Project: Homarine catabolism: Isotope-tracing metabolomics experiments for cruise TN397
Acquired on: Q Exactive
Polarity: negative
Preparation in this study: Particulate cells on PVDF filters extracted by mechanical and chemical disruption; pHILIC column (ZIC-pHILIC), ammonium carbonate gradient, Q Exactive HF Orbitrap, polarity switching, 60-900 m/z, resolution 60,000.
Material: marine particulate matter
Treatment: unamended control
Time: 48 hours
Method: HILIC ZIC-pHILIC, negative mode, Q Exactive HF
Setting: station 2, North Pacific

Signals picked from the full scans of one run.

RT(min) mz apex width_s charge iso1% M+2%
11.65 61.0431 5.6e4 21 - - -
11.67 134.9597 2.0e5 26 - - -
11.67 61.0359 9.7e4 17 - - -
11.67 152.9704 7.7e4 21 - - -
11.69 61.0173 4.2e5 12 - - -
11.69 173.9569 3.3e5 18 1 16 -
11.69 91.0210 2.4e5 168 - - -
11.69 174.9542 2.2e5 17 - - -
11.69 278.0008 1.7e5 7 - - -
11.69 209.9339 1.1e5 18 - - -
11.69 77.9685 8.9e4 26 - - -
11.69 91.0389 6.6e4 159 - - -
11.69 150.9373 6.5e4 13 - - -
11.70 78.9657 7.9e4 16 - - -
11.70 199.1702 5.1e4 23 - - -
11.70 146.0544 4.7e4 12 - - -
11.72 232.9246 3.8e5 13 - - -
11.72 186.0780 2.0e5 14 - - -
11.72 69.0082 2.0e5 17 - - -
11.72 96.9837 1.9e5 28 - - -
11.72 175.0619 1.8e5 17 - - -
11.72 115.0038 1.7e5 6 - - -
11.72 134.0715 1.2e5 70 - - -
11.72 104.0243 1.0e5 16 - - -
11.72 155.9462 9.9e4 18 - - -
11.72 152.0458 9.3e4 91 - - -
11.72 146.0352 9.0e4 28 - - -
11.72 120.0193 7.5e4 13 - - -
11.72 137.0459 7.4e4 20 - - -
11.72 115.0138 5.2e4 10 - - -
11.72 233.9243 5.1e4 8 - - -
11.72 167.0570 4.7e4 4 - - -
11.73 210.9314 3.9e5 19 - - -
11.73 286.9123 2.4e5 11 - - -
11.73 61.1153 2.3e5 38 - - -
11.73 310.9025 1.5e5 12 - - -
11.73 292.8919 1.1e5 6 - - -
11.73 235.9535 9.8e4 22 - - -
11.73 170.9963 7.9e4 63 - - -
11.73 210.0782 5.2e4 7 - - -
11.73 122.0714 4.7e4 7 - - -
11.75 288.9092 1.1e5 8 - - -
11.75 283.2646 1.0e5 122 - - -
11.75 205.1595 6.9e4 47 - - -
11.75 211.9310 6.0e4 10 - - -
11.75 228.0698 5.6e4 59 - - -
11.76 99.0440 4.6e4 11 - - -
11.76 103.0390 4.0e4 10 - - -
11.78 346.0562 2.9e5 18 - - -
11.78 194.9055 2.0e5 32 - - -
11.78 388.0143 1.2e5 8 - - -
11.78 138.0187 8.8e4 52 - - -
11.78 94.9307 6.4e4 4 - - -
11.78 80.0107 4.3e4 23 - - -
11.78 99.9691 3.8e4 7 - - -
11.79 210.0592 6.8e4 31 - - -
11.79 94.9626 4.1e4 13 - - -
11.81 100.0393 1.1e5 81 - - -
11.81 259.0414 1.1e5 8 - - -
11.81 164.0459 7.8e4 74 - - -
11.81 112.0142 5.5e4 5 - - -
11.82 249.9703 1.0e5 89 - - -
11.82 254.0290 6.4e4 11 - - -
11.82 157.0112 4.4e4 19 - - -
11.84 267.0726 1.8e5 10 - - -
11.84 135.9700 5.4e4 15 - - -
11.84 335.0574 4.5e4 7 - - -
11.86 116.9275 3.1e5 31 - - -
11.86 203.0935 4.6e4 13 - - -
11.86 191.0933 4.5e4 12 - - -
11.86 227.0576 4.4e4 6 - - -
11.86 251.0180 3.8e4 6 - - -
11.90 164.0710 9.7e4 16 - - -
11.93 237.1244 1.1e5 50 - - -
11.93 61.0272 9.1e4 15 - - -
11.95 188.0560 3.0e5 11 - - -
11.95 228.0697 7.2e4 6 - - -
11.96 94.0035 8.0e4 12 - - -
11.96 169.0512 6.6e4 10 - - -
11.96 174.0667 6.5e4 70 - - -
11.96 191.0567 6.3e4 32 - - -
11.98 169.0975 4.7e4 10 - - -
11.98 112.9845 3.8e4 19 - - -
11.99 141.0006 8.0e4 50 - - -
11.99 173.0562 5.1e4 7 - - -
12.01 173.0826 1.6e5 12 - - -
12.01 94.0287 1.2e5 41 - - -
12.01 208.0825 7.0e4 12 - - -
12.01 183.0671 7.0e4 18 - - -
12.01 142.0402 4.9e4 6 - - -
12.01 151.0505 4.8e4 12 - - -
12.01 158.0716 4.3e4 8 - - -
12.02 122.0349 3.3e5 10 - - -
12.02 133.0510 3.2e5 11 - - -
12.02 107.0240 3.0e5 69 - - -
12.02 157.0512 3.0e5 6 - - -
12.02 124.0506 2.5e5 26 - - -
12.02 138.0664 1.7e5 13 - - -
12.02 255.2332 1.7e5 103 - - -
12.02 135.0554 1.0e5 24 - - -
12.02 184.0623 7.9e4 15 - - -
12.02 200.0568 6.5e4 14 - - -
12.02 191.0935 6.3e4 14 - - -
12.02 117.0911 5.7e4 140 - - -
12.05 320.0113 1.8e5 13 - - -
12.05 61.0047 1.0e5 44 - - -
12.05 331.0468 4.8e4 12 - - -
12.07 73.0157 9.2e4 47 - - -
12.07 107.0371 7.6e4 19 - - -
12.07 179.0569 4.5e4 24 - - -
12.08 315.0689 2.6e5 11 1 17 -
12.08 168.0272 1.9e5 19 - - -
12.08 315.0811 9.1e4 11 - - -
12.08 228.0889 5.7e4 8 - - -
12.08 185.0827 5.5e4 26 - - -
12.10 186.0253 4.2e5 17 - - -
12.10 202.0031 1.5e5 15 - - -
12.10 188.0228 6.5e4 11 - - -
12.10 142.0401 5.4e4 16 - - -
12.10 123.9178 4.6e4 15 - - -
12.10 488.1624 4.3e4 8 - - -
12.11 147.0423 9.8e4 13 - - -
12.11 139.0504 8.1e4 70 - - -
12.11 228.0698 5.7e4 23 - - -
12.11 135.9700 4.3e4 13 - - -
12.13 272.0545 1.7e5 10 - - -
12.13 113.0233 6.8e4 76 - - -
12.14 108.0192 3.1e5 6 - - -
12.14 79.0290 7.5e4 15 - - -
12.14 174.0779 6.1e4 19 - - -
12.14 95.9750 6.0e4 32 - - -
12.14 95.0603 4.8e4 11 - - -
12.16 181.0137 1.5e5 15 - - -
12.16 171.1383 6.0e4 9 - - -
12.16 61.0092 5.3e4 11 - - -
12.17 194.9965 1.5e5 11 - - -
12.19 217.0828 1.7e5 13 - - -
12.19 341.1094 1.5e5 11 - - -
12.19 88.0029 1.2e5 86 - - -
12.21 131.0352 3.0e5 9 - - -
12.21 65.9974 2.4e5 14 - - -
12.21 93.0083 2.4e5 67 - - -
12.21 98.0237 2.2e5 139 - - -
12.21 84.0080 1.9e5 155 - - -
12.21 76.0028 1.8e5 12 - - -
12.21 98.0349 1.1e5 14 - - -
12.21 123.0189 9.7e4 17 - - -
12.21 82.9598 5.4e4 28 - - -
12.21 93.0003 3.9e4 12 - - -
12.22 122.0349 3.2e5 18 - - -
12.22 133.0510 3.1e5 68 - - -
12.22 177.0776 1.6e5 40 - - -
12.22 137.0347 1.2e5 53 - - -
12.22 61.0271 1.1e5 14 - - -
12.22 185.0827 7.7e4 31 - - -
12.22 110.0237 6.1e4 47 - - -
12.22 226.8800 4.1e4 16 - - -
12.24 214.0805 1.1e5 20 - - -
12.27 61.1153 2.6e5 31 - - -
12.27 61.0016 2.1e5 9 - - -
12.27 159.0293 9.9e4 18 - - -
12.27 101.0345 8.2e4 36 - - -
12.27 164.0822 7.5e4 72 - - -
12.27 339.0362 4.6e4 6 - - -
12.28 339.0245 1.2e5 12 - - -
12.28 61.0361 9.4e4 19 - - -
12.28 158.0465 7.6e4 56 - - -
12.28 115.0138 4.0e4 25 - - -
12.30 107.0370 7.2e4 9 - - -
12.30 503.1624 4.9e4 28 - - -
12.30 78.9657 4.1e4 13 - - -
12.31 76.9869 3.5e5 8 - - -
12.31 216.0890 7.5e4 91 - - -
12.31 156.0559 7.3e4 46 - - -
12.31 151.0617 6.0e4 18 - - -
12.31 154.0614 4.7e4 20 - - -
12.31 117.0448 3.9e4 17 - - -
12.33 127.0391 4.6e4 11 - - -
12.34 61.0271 9.0e4 20 - - -
12.36 124.0506 2.6e5 97 - - -
12.36 125.0347 1.4e5 33 - - -
12.36 198.0782 1.3e5 24 - - -
12.36 92.0495 1.3e5 61 - - -
12.36 131.0817 9.7e4 14 - - -
12.36 92.0325 9.3e4 10 - - -
12.36 230.1048 5.6e4 15 - - -
12.36 77.9685 4.5e4 14 - - -
12.37 174.0878 7.6e4 9 - - -
12.37 100.0029 7.2e4 118 - - -
12.37 112.0394 6.0e4 87 - - -
12.37 174.0402 5.8e4 11 - - -
12.37 218.0354 5.1e4 7 - - -
12.37 126.0300 4.7e4 7 - - -
12.37 112.0142 4.1e4 12 - - -
12.37 168.0422 4.1e4 15 - - -
12.39 244.0592 1.3e5 17 - - -
12.39 210.9315 1.0e5 26 - - -
12.39 188.0573 5.7e4 17 - - -
12.39 235.9535 4.4e4 7 - - -
12.39 135.9701 4.4e4 29 - - -
